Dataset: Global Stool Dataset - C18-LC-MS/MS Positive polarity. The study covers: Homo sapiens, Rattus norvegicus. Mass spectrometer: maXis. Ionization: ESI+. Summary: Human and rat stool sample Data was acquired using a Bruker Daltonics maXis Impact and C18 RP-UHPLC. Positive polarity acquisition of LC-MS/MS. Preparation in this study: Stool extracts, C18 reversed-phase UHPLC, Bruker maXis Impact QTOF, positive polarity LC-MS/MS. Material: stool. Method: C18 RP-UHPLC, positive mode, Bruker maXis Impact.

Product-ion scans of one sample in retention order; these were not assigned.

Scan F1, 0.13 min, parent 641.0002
| 89.970 | 21 |
| 181.948 | 13 |
| 220.963 | 13 |
| 248.978 | 13 |
| 249.987 | 14 |
| 287.966 | 16 |
| 295.194 | 12 |
| 354.243 | 23 |
| 373.979 | 16 |
| 393.978 | 16 |
| 410.974 | 19 |
| 416.388 | 17 |
| 425.935 | 16 |
| 435.865 | 17 |
| 435.980 | 24 |
| 453.366 | 24 |
| 467.831 | 14 |
| 481.989 | 13 |
| 501.990 | 13 |
| 504.248 | 14 |
| 538.767 | 16 |
| 552.102 | 14 |
| 552.429 | 14 |
| 573.953 | 22 |
| 602.019 | 100 |
| 603.022 | 21 |
| 622.020 | 24 |
| 622.874 | 13 |

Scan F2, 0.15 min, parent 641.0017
| 125.989 | 10 |
| 155.935 | 9 |
| 173.104 | 12 |
| 185.952 | 12 |
| 197.128 | 11 |
| 214.992 | 13 |
| 290.919 | 10 |
| 382.991 | 9 |
| 385.419 | 10 |
| 410.208 | 11 |
| 415.285 | 12 |
| 420.846 | 11 |
| 440.013 | 12 |
| 455.981 | 10 |
| 461.851 | 10 |
| 484.927 | 13 |
| 491.679 | 13 |
| 492.822 | 10 |
| 502.219 | 10 |
| 510.881 | 11 |
| 521.592 | 14 |
| 526.443 | 10 |
| 573.905 | 13 |
| 583.033 | 10 |
| 590.745 | 12 |
| 602.018 | 100 |
| 603.025 | 14 |
| 617.963 | 14 |

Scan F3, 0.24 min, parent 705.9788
| 84.962 | 11 |
| 200.146 | 10 |
| 436.517 | 9 |
| 443.452 | 11 |
| 451.962 | 10 |
| 457.989 | 9 |
| 460.980 | 12 |
| 482.954 | 9 |
| 501.998 | 10 |
| 506.885 | 9 |
| 520.000 | 9 |
| 540.002 | 16 |
| 541.998 | 13 |
| 580.990 | 10 |
| 582.015 | 39 |
| 600.004 | 9 |
| 602.022 | 100 |
| 602.117 | 12 |
| 603.021 | 22 |
| 644.000 | 11 |
| 650.007 | 9 |
| 661.958 | 10 |
| 667.994 | 18 |
| 669.990 | 10 |
| 688.009 | 34 |
| 690.002 | 44 |
| 691.008 | 16 |
| 705.981 | 56 |

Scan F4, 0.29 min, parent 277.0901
| 84.083 | 13 |
| 98.977 | 12 |
| 101.062 | 8 |
| 103.022 | 8 |
| 104.054 | 8 |
| 106.000 | 9 |
| 112.101 | 8 |
| 112.996 | 9 |
| 115.095 | 9 |
| 117.069 | 9 |
| 129.977 | 10 |
| 133.046 | 9 |
| 143.081 | 11 |
| 149.025 | 12 |
| 149.109 | 8 |
| 155.079 | 8 |
| 157.019 | 8 |
| 159.045 | 8 |
| 167.027 | 9 |
| 167.084 | 10 |
| 168.892 | 9 |
| 174.023 | 9 |
| 189.124 | 8 |
| 191.086 | 9 |
| 197.002 | 8 |
| 201.047 | 11 |
| 234.130 | 8 |
| 277.090 | 100 |

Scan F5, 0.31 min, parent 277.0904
| 84.047 | 8 |
| 84.087 | 7 |
| 98.976 | 7 |
| 100.986 | 11 |
| 103.008 | 7 |
| 112.026 | 7 |
| 112.081 | 6 |
| 112.118 | 7 |
| 119.006 | 7 |
| 125.072 | 9 |
| 128.986 | 7 |
| 130.007 | 7 |
| 132.081 | 7 |
| 133.018 | 8 |
| 133.036 | 8 |
| 142.090 | 11 |
| 143.007 | 8 |
| 160.020 | 6 |
| 179.133 | 7 |
| 183.039 | 7 |
| 191.026 | 10 |
| 192.989 | 8 |
| 197.095 | 7 |
| 199.051 | 7 |
| 208.954 | 8 |
| 216.125 | 8 |
| 239.921 | 9 |
| 277.088 | 100 |

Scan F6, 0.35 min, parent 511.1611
| 135.000 | 8 |
| 143.035 | 8 |
| 161.129 | 9 |
| 181.039 | 9 |
| 204.066 | 8 |
| 211.199 | 7 |
| 213.991 | 8 |
| 218.986 | 7 |
| 229.047 | 8 |
| 247.030 | 9 |
| 248.039 | 8 |
| 258.943 | 8 |
| 275.071 | 10 |
| 276.041 | 10 |
| 277.097 | 11 |
| 288.047 | 7 |
| 306.953 | 8 |
| 311.067 | 7 |
| 311.162 | 8 |
| 322.011 | 8 |
| 343.990 | 9 |
| 353.267 | 7 |
| 358.981 | 8 |
| 383.058 | 10 |
| 416.051 | 7 |
| 443.033 | 8 |
| 454.099 | 9 |
| 511.160 | 100 |

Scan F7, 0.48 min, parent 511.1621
| 185.099 | 8 |
| 200.909 | 8 |
| 202.963 | 8 |
| 204.103 | 9 |
| 205.027 | 8 |
| 265.035 | 8 |
| 270.026 | 8 |
| 277.087 | 7 |
| 321.006 | 7 |
| 327.054 | 9 |
| 329.027 | 9 |
| 335.084 | 8 |
| 339.957 | 11 |
| 342.072 | 9 |
| 345.977 | 10 |
| 350.432 | 8 |
| 360.852 | 8 |
| 383.108 | 9 |
| 393.029 | 9 |
| 414.848 | 12 |
| 419.119 | 13 |
| 434.007 | 7 |
| 437.947 | 9 |
| 438.134 | 8 |
| 466.069 | 8 |
| 481.156 | 7 |
| 509.151 | 10 |
| 511.161 | 100 |

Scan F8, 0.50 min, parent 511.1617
| 137.080 | 7 |
| 174.982 | 10 |
| 182.021 | 9 |
| 184.951 | 7 |
| 189.018 | 7 |
| 193.129 | 8 |
| 201.143 | 10 |
| 214.940 | 9 |
| 217.035 | 11 |
| 227.123 | 9 |
| 241.016 | 9 |
| 271.112 | 10 |
| 275.012 | 8 |
| 277.091 | 14 |
| 283.032 | 8 |
| 296.935 | 7 |
| 297.936 | 8 |
| 300.032 | 8 |
| 310.069 | 7 |
| 329.096 | 10 |
| 329.178 | 7 |
| 333.013 | 8 |
| 347.087 | 9 |
| 349.114 | 12 |
| 402.326 | 7 |
| 486.794 | 9 |
| 509.154 | 21 |
| 511.162 | 100 |

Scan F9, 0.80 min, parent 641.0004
| 185.974 | 15 |
| 268.083 | 24 |
| 296.008 | 16 |
| 312.004 | 13 |
| 332.125 | 16 |
| 355.805 | 14 |
| 355.977 | 16 |
| 356.266 | 19 |
| 367.011 | 14 |
| 371.071 | 18 |
| 389.054 | 14 |
| 393.833 | 14 |
| 400.959 | 14 |
| 452.351 | 14 |
| 455.821 | 15 |
| 470.859 | 15 |
| 515.110 | 19 |
| 526.822 | 14 |
| 527.717 | 14 |
| 530.960 | 26 |
| 546.014 | 15 |
| 561.995 | 25 |
| 573.877 | 18 |
| 583.019 | 14 |
| 591.344 | 16 |
| 602.021 | 100 |
| 622.018 | 16 |
| 622.066 | 14 |

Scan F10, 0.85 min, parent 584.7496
| 86.060 | 19 |
| 110.059 | 27 |
| 111.070 | 14 |
| 128.961 | 15 |
| 143.080 | 13 |
| 155.079 | 13 |
| 183.113 | 14 |
| 187.109 | 13 |
| 201.013 | 14 |
| 230.098 | 20 |
| 248.112 | 71 |
| 287.950 | 13 |
| 288.014 | 13 |
| 293.029 | 14 |
| 304.187 | 13 |
| 330.092 | 13 |
| 360.897 | 13 |
| 387.045 | 13 |
| 393.966 | 13 |
| 398.943 | 13 |
| 403.990 | 14 |
| 459.824 | 22 |
| 465.176 | 38 |
| 470.225 | 25 |
| 471.227 | 14 |
| 475.993 | 23 |
| 558.018 | 100 |
| 559.013 | 22 |

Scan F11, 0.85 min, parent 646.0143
| 147.123 | 9 |
| 163.058 | 9 |
| 211.142 | 9 |
| 212.050 | 10 |
| 278.913 | 7 |
| 300.192 | 14 |
| 341.256 | 7 |
| 359.241 | 10 |
| 366.920 | 7 |
| 406.921 | 9 |
| 410.893 | 8 |
| 418.073 | 12 |
| 420.871 | 8 |
| 457.223 | 10 |
| 462.013 | 9 |
| 462.809 | 9 |
| 478.804 | 7 |
| 497.414 | 7 |
| 515.968 | 9 |
| 530.891 | 9 |
| 570.429 | 10 |
| 575.268 | 9 |
| 583.365 | 9 |
| 590.735 | 8 |
| 602.653 | 22 |
| 623.996 | 12 |
| 644.009 | 100 |
| 646.011 | 12 |

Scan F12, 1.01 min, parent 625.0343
| 393.970 | 3 |
| 413.978 | 3 |
| 455.987 | 3 |
| 475.992 | 4 |
| 477.987 | 6 |
| 540.005 | 18 |
| 541.008 | 4 |
| 558.015 | 5 |
| 622.028 | 100 |
| 623.030 | 34 |

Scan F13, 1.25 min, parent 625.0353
| 393.970 | 4 |
| 455.986 | 4 |
| 475.991 | 5 |
| 477.988 | 6 |
| 540.006 | 15 |
| 541.008 | 6 |
| 558.014 | 7 |
| 622.028 | 100 |
| 623.031 | 37 |

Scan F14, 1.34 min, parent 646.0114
| 111.081 | 7 |
| 203.973 | 7 |
| 219.134 | 7 |
| 332.839 | 9 |
| 344.894 | 7 |
| 362.285 | 10 |
| 403.991 | 8 |
| 415.845 | 7 |
| 417.143 | 7 |
| 448.850 | 10 |
| 462.835 | 9 |
| 469.036 | 8 |
| 499.274 | 7 |
| 511.687 | 10 |
| 516.772 | 8 |
| 518.572 | 7 |
| 520.893 | 9 |
| 523.765 | 13 |
| 534.636 | 7 |
| 543.360 | 7 |
| 560.336 | 8 |
| 562.018 | 7 |
| 577.316 | 9 |
| 599.027 | 7 |
| 602.031 | 14 |
| 610.419 | 8 |
| 632.168 | 8 |
| 644.011 | 100 |

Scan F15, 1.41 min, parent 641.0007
| 217.032 | 17 |
| 248.957 | 15 |
| 266.026 | 15 |
| 270.984 | 15 |
| 312.904 | 20 |
| 314.774 | 16 |
| 336.148 | 14 |
| 339.001 | 15 |
| 359.245 | 14 |
| 359.433 | 14 |
| 363.945 | 18 |
| 379.026 | 16 |
| 382.000 | 16 |
| 392.414 | 16 |
| 417.773 | 15 |
| 424.482 | 24 |
| 444.051 | 16 |
| 467.960 | 18 |
| 469.337 | 14 |
| 519.994 | 16 |
| 535.422 | 17 |
| 582.018 | 23 |
| 587.984 | 15 |
| 600.225 | 15 |
| 602.022 | 100 |
| 603.014 | 17 |
| 603.058 | 22 |
| 622.024 | 18 |

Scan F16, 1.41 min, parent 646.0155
| 159.993 | 8 |
| 300.995 | 9 |
| 305.253 | 9 |
| 354.898 | 9 |
| 357.912 | 8 |
| 389.372 | 10 |
| 410.462 | 9 |
| 423.960 | 11 |
| 426.925 | 8 |
| 447.796 | 8 |
| 453.388 | 11 |
| 494.899 | 7 |
| 496.842 | 7 |
| 499.176 | 7 |
| 513.883 | 7 |
| 519.397 | 11 |
| 523.433 | 7 |
| 535.330 | 9 |
| 542.614 | 11 |
| 553.589 | 8 |
| 560.873 | 9 |
| 561.707 | 10 |
| 565.364 | 8 |
| 567.764 | 10 |
| 571.950 | 8 |
| 622.046 | 8 |
| 644.010 | 100 |
| 644.081 | 8 |

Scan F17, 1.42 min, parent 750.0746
| 126.027 | 18 |
| 127.072 | 15 |
| 129.052 | 100 |
| 313.203 | 13 |
| 392.895 | 13 |
| 405.082 | 15 |
| 499.989 | 18 |
| 505.463 | 14 |
| 507.280 | 13 |
| 507.916 | 14 |
| 534.411 | 15 |
| 539.998 | 23 |
| 547.739 | 13 |
| 550.805 | 13 |
| 567.437 | 16 |
| 575.970 | 19 |
| 582.031 | 15 |
| 587.960 | 17 |
| 602.027 | 36 |
| 622.019 | 23 |
| 678.993 | 19 |
| 692.111 | 14 |
| 705.976 | 41 |
| 707.134 | 23 |
| 707.564 | 15 |
| 707.924 | 17 |
| 709.927 | 33 |
| 729.935 | 31 |

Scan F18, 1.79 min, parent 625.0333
| 393.970 | 5 |
| 455.986 | 4 |
| 475.993 | 5 |
| 477.988 | 7 |
| 540.005 | 14 |
| 558.015 | 5 |
| 622.028 | 100 |
| 623.032 | 31 |

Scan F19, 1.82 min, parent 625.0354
| 393.969 | 4 |
| 455.987 | 3 |
| 475.993 | 4 |
| 477.987 | 7 |
| 540.006 | 16 |
| 541.008 | 4 |
| 558.014 | 6 |
| 622.028 | 100 |
| 623.031 | 34 |

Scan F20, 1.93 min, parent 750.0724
| 114.091 | 9 |
| 129.051 | 100 |
| 158.075 | 11 |
| 249.180 | 9 |
| 352.161 | 10 |
| 354.965 | 10 |
| 477.993 | 13 |
| 485.216 | 10 |
| 488.269 | 9 |
| 579.113 | 9 |
| 582.026 | 11 |
| 585.124 | 9 |
| 598.935 | 9 |
| 602.016 | 22 |
| 609.054 | 10 |
| 623.162 | 9 |
| 644.012 | 21 |
| 673.843 | 10 |
| 677.336 | 17 |
| 690.099 | 9 |
| 693.990 | 13 |
| 705.975 | 26 |
| 709.906 | 9 |
| 711.915 | 17 |
| 723.985 | 20 |
| 727.950 | 10 |
| 746.957 | 12 |
| 747.970 | 10 |

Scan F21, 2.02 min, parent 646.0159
| 171.000 | 9 |
| 186.960 | 10 |
| 206.022 | 12 |
| 323.193 | 8 |
| 359.244 | 8 |
| 367.952 | 8 |
| 402.796 | 10 |
| 411.905 | 13 |
| 413.036 | 11 |
| 427.048 | 9 |
| 433.684 | 8 |
| 434.202 | 11 |
| 435.130 | 8 |
| 440.881 | 9 |
| 445.879 | 10 |
| 486.807 | 8 |
| 496.888 | 9 |
| 506.080 | 8 |
| 507.275 | 12 |
| 507.951 | 8 |
| 521.378 | 9 |
| 531.106 | 8 |
| 540.633 | 8 |
| 581.963 | 13 |
| 587.058 | 8 |
| 603.121 | 9 |
| 644.011 | 100 |
| 646.009 | 12 |

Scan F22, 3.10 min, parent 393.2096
| 87.032 | 10 |
| 98.961 | 10 |
| 104.054 | 10 |
| 110.075 | 14 |
| 137.024 | 9 |
| 149.022 | 20 |
| 173.984 | 10 |
| 223.134 | 9 |
| 240.083 | 13 |
| 268.018 | 9 |
| 269.142 | 10 |
| 269.933 | 12 |
| 279.986 | 10 |
| 287.026 | 10 |
| 297.117 | 9 |
| 298.992 | 11 |
| 300.118 | 18 |
| 311.169 | 12 |
| 319.941 | 9 |
| 320.934 | 11 |
| 327.160 | 11 |
| 329.178 | 13 |
| 340.815 | 10 |
| 347.186 | 17 |
| 348.192 | 9 |
| 351.043 | 9 |
| 353.061 | 10 |
| 393.208 | 100 |

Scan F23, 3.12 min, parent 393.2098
| 84.959 | 12 |
| 91.056 | 13 |
| 101.070 | 10 |
| 116.068 | 10 |
| 130.935 | 9 |
| 138.991 | 12 |
| 149.019 | 13 |
| 150.031 | 11 |
| 194.103 | 10 |
| 208.053 | 10 |
| 216.125 | 9 |
| 249.899 | 10 |
| 260.121 | 11 |
| 270.036 | 10 |
| 272.915 | 9 |
| 292.971 | 9 |
| 303.096 | 10 |
| 305.142 | 9 |
| 311.167 | 9 |
| 313.953 | 9 |
| 314.901 | 9 |
| 315.229 | 9 |
| 328.987 | 9 |
| 336.964 | 12 |
| 347.193 | 10 |
| 367.255 | 10 |
| 371.213 | 9 |
| 393.209 | 100 |

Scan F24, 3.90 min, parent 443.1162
| 107.051 | 9 |
| 112.074 | 10 |
| 126.092 | 17 |
| 130.086 | 10 |
| 141.065 | 30 |
| 143.087 | 18 |
| 154.054 | 10 |
| 165.008 | 10 |
| 170.031 | 10 |
| 173.107 | 11 |
| 180.102 | 100 |
| 181.105 | 16 |
| 187.147 | 11 |
| 202.909 | 10 |
| 207.145 | 12 |
| 250.138 | 15 |
| 254.072 | 13 |
| 273.090 | 10 |
| 299.084 | 10 |
| 316.207 | 10 |
| 331.220 | 13 |
| 341.254 | 12 |
| 343.132 | 10 |
| 361.146 | 29 |
| 362.149 | 13 |
| 379.188 | 12 |
| 379.281 | 10 |
| 441.251 | 13 |

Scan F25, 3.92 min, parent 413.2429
| 105.069 | 5 |
| 107.048 | 10 |
| 122.066 | 5 |
| 122.097 | 13 |
| 123.048 | 5 |
| 126.093 | 7 |
| 133.979 | 5 |
| 164.108 | 5 |
| 172.101 | 4 |
| 180.097 | 10 |
| 182.117 | 100 |
| 183.123 | 9 |
| 194.108 | 6 |
| 195.122 | 5 |
| 199.029 | 5 |
| 210.957 | 8 |
| 214.987 | 5 |
| 227.123 | 5 |
| 234.876 | 5 |
| 247.179 | 28 |
| 276.339 | 5 |
| 285.230 | 5 |
| 287.130 | 5 |
| 288.157 | 10 |
| 290.936 | 5 |
| 295.990 | 5 |
| 297.998 | 6 |
| 307.199 | 15 |

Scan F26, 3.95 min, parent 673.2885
| 116.070 | 7 |
| 180.103 | 6 |
| 303.165 | 8 |
| 327.057 | 8 |
| 336.152 | 7 |
| 343.166 | 49 |
| 344.172 | 84 |
| 345.175 | 15 |
| 346.178 | 8 |
| 377.100 | 7 |
| 381.111 | 9 |
| 396.225 | 7 |
| 432.228 | 6 |
| 437.805 | 7 |
| 456.436 | 9 |
| 468.243 | 13 |
| 469.257 | 26 |
| 470.263 | 6 |
| 470.725 | 6 |
| 486.403 | 7 |
| 518.509 | 7 |
| 548.205 | 32 |
| 549.211 | 10 |
| 559.123 | 6 |
| 588.987 | 7 |
| 603.035 | 6 |
| 622.023 | 7 |
| 673.289 | 100 |

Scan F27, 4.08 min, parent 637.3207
| 155.989 | 10 |
| 165.031 | 8 |
| 180.105 | 8 |
| 186.118 | 31 |
| 205.019 | 8 |
| 266.088 | 9 |
| 295.198 | 9 |
| 343.165 | 40 |
| 344.171 | 100 |
| 345.178 | 15 |
| 349.231 | 10 |
| 351.352 | 9 |
| 372.068 | 8 |
| 375.226 | 8 |
| 393.975 | 8 |
| 423.383 | 10 |
| 456.203 | 9 |
| 469.254 | 30 |
| 470.260 | 14 |
| 497.924 | 9 |
| 512.238 | 11 |
| 513.245 | 13 |
| 529.275 | 8 |
| 563.314 | 9 |
| 602.022 | 19 |
| 603.023 | 8 |
| 622.028 | 12 |
| 637.320 | 56 |

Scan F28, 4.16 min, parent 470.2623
| 91.056 | 9 |
| 97.067 | 10 |
| 109.103 | 11 |
| 110.073 | 9 |
| 115.093 | 12 |
| 124.075 | 10 |
| 125.096 | 9 |
| 145.104 | 16 |
| 149.129 | 9 |
| 166.087 | 28 |
| 175.129 | 10 |
| 180.106 | 12 |
| 235.074 | 9 |
| 269.938 | 11 |
| 271.151 | 12 |
| 281.155 | 9 |
| 286.188 | 9 |
| 295.016 | 9 |
| 301.156 | 9 |
| 325.710 | 9 |
| 335.988 | 9 |
| 344.169 | 25 |
| 345.179 | 100 |
| 346.179 | 18 |
| 347.191 | 16 |
| 413.310 | 10 |
| 425.132 | 10 |
| 470.264 | 74 |

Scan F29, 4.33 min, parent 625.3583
| 455.988 | 3 |
| 477.989 | 5 |
| 540.005 | 11 |
| 541.008 | 4 |
| 558.016 | 4 |
| 622.029 | 100 |
| 623.031 | 33 |

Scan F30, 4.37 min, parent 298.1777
| 108.079 | 24 |
| 110.100 | 20 |
| 124.076 | 63 |
| 126.092 | 100 |
| 136.075 | 29 |
| 138.087 | 28 |
| 148.077 | 26 |
| 161.082 | 25 |
| 166.085 | 51 |
| 178.086 | 73 |
| 180.101 | 44 |
| 185.137 | 22 |
| 198.113 | 31 |
| 199.125 | 32 |
| 210.120 | 24 |
| 211.125 | 61 |
| 212.130 | 59 |
| 213.137 | 69 |
| 215.030 | 23 |
| 224.138 | 22 |
| 225.137 | 56 |
| 226.146 | 38 |
| 229.127 | 24 |
| 238.163 | 21 |
| 270.135 | 26 |
| 271.145 | 42 |
| 272.150 | 68 |
| 285.159 | 58 |
